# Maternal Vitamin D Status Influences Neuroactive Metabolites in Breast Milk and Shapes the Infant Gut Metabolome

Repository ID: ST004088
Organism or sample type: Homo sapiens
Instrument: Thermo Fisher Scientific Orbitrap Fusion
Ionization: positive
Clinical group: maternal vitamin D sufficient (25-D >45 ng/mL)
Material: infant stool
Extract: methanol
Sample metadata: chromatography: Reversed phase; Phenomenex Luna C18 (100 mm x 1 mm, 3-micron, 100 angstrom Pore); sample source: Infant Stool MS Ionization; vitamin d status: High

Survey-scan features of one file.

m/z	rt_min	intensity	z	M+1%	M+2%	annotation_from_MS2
391.284	18.89	8.0e5	1	27	-
373.273	18.89	1.9e5	1	25	3
311.185	18.93	2.5e5	1	20	-
329.005	19.05	9.7e5	1	10	-
327.008	19.07	9.8e5	1	11	-
331.002	19.07	2.9e5	1	11	11
186.956	19.12	4.7e5	-	-	-
428.373	19.20	5.8e5	1	30	4
376.259	19.25	1.2e7	1	21	2	C21H34N3O3+
393.285	19.25	3.0e6	1	19	2
421.317	19.25	8.1e5	1	26	4
398.241	19.25	7.2e5	1	24	3
237.106	19.26	1.6e5	2	30	-
182.009	19.31	7.0e5	-	-	-
186.956	19.46	4.6e5	-	-	-
186.956	19.51	4.5e5	-	-	-
186.956	19.60	4.6e5	-	-	-
111.020	19.67	2.5e5	-	-	-
186.956	19.68	4.6e5	-	-	-
186.956	19.74	4.5e5	-	-	-
186.956	19.83	4.5e5	-	-	-
186.956	19.90	4.6e5	-	-	-
198.185	19.98	5.2e5	1	13	1
158.961	19.99	4.1e5	-	-	-
357.279	20.12	9.0e5	1	26	3
375.289	20.12	2.7e5	1	27	-
297.227	20.17	2.8e5	2	39	-
139.988	20.32	2.0e5	-	-	-
440.277	20.33	1.6e5	1	22	-
388.394	20.37	2.6e5	1	31	5
186.956	20.44	4.3e5	-	-	-
136.022	20.46	1.9e5	-	-	-
111.020	20.50	2.6e5	-	-	-
111.020	20.72	2.7e5	-	-	-
111.020	21.04	2.8e5	-	-	-
139.988	21.12	2.0e5	-	-	-
111.020	21.26	2.8e5	-	-	-
136.022	21.36	1.8e5	-	-	-	C7H6NS+
139.988	21.44	1.9e5	-	-	-
496.339	21.55	3.5e5	1	28	4	C24H51NO7P+
111.020	21.79	2.9e5	-	-	-
139.988	21.79	2.1e5	-	-	-
136.022	21.82	1.8e5	-	-	-	C7H6NS+
368.425	21.91	6.2e5	1	29	4
454.292	21.94	5.7e5	1	25	-	LPE 16:0, C21H44NO7P [M+H]+
496.338	22.00	5.8e6	1	20	3	LPC 16:0, C24H50NO7P [M+H]+
297.147	22.03	1.5e5	-	-	-
186.956	22.10	2.9e5	-	-	-
255.232	22.19	5.0e5	1	19	2	C16H31O2+
267.172	22.40	2.7e5	1	13	-
211.180	22.50	1.7e5	1	13	-
417.295	22.52	1.4e6	1	23	4	C21H41N2O6+
399.285	22.52	1.5e5	1	26	-
235.169	22.70	3.0e5	-	-	-
139.988	22.90	2.1e5	-	-	-
136.022	22.92	1.6e5	-	-	-
111.020	22.95	3.1e5	-	-	-
136.022	22.98	1.6e5	-	-	-
136.022	23.08	1.6e5	-	-	-	C7H6NS+
139.988	23.15	2.2e5	-	-	-
111.020	23.20	3.1e5	-	-	-
245.226	23.38	1.6e5	1	21	-	C18H29+
281.247	23.39	2.2e6	1	18	2	C18H33O2+
263.237	23.39	9.1e5	1	18	-	C18H31O+
597.508	23.39	1.6e5	1	40	9	C36H69O6+
589.301	23.45	1.5e5	-	-	-
399.250	23.49	4.2e5	1	21	-	Tri(butoxyethyl)phosphate, C18H39O7P [M+H]+
330.264	23.52	5.9e5	1	21	2
432.315	23.67	2.8e5	-	-	-
431.311	23.69	1.1e6	-	-	-	C22H43N2O6+
111.020	23.75	3.0e5	-	-	-
313.143	23.76	1.8e5	1	19	-	C19H20O4 [M+H]+
330.264	23.82	6.7e5	-	-	-	3-hydroxyhexadecanoyl glycine, C18H35NO4 [M+H]+
111.020	23.85	3.2e5	-	-	-
591.317	23.86	3.5e5	1	36	-
139.988	23.91	2.2e5	-	-	-
373.322	23.96	2.7e5	-	-	-
111.020	23.98	3.2e5	-	-	-
305.247	23.99	2.7e5	1	24	-
139.988	24.09	2.2e5	-	-	-
524.370	24.13	2.5e5	1	31	-	C26H55NO7P+
279.159	24.25	3.6e5	-	-	-
149.023	24.25	2.5e5	1	9	-
139.988	24.25	2.2e5	1	6	-
589.301	24.35	1.5e5	1	38	-
111.020	24.37	3.7e5	-	-	-
139.988	24.54	2.1e5	-	-	-
482.324	24.55	1.6e5	1	27	-
524.370	24.63	2.8e6	1	22	4	LPC 18:0, C26H54NO7P [M+H]+
111.020	24.69	3.0e5	-	-	-
601.538	24.84	6.5e6	1	30	7
301.274	24.84	1.9e5	1	19	-	C18H37O3+
283.263	24.85	2.7e7	1	18	1	C18H35O2+
265.252	24.85	3.3e6	1	18	2	C18H33O+
247.242	24.85	5.5e5	-	-	-	C18H31+
213.185	24.85	1.7e5	1	16	-	C13H25O2+
199.169	24.85	1.7e5	-	-	-
398.220	24.88	1.9e5	1	22	-
227.201	24.88	1.5e5	1	17	-
344.279	24.89	6.4e5	1	24	-
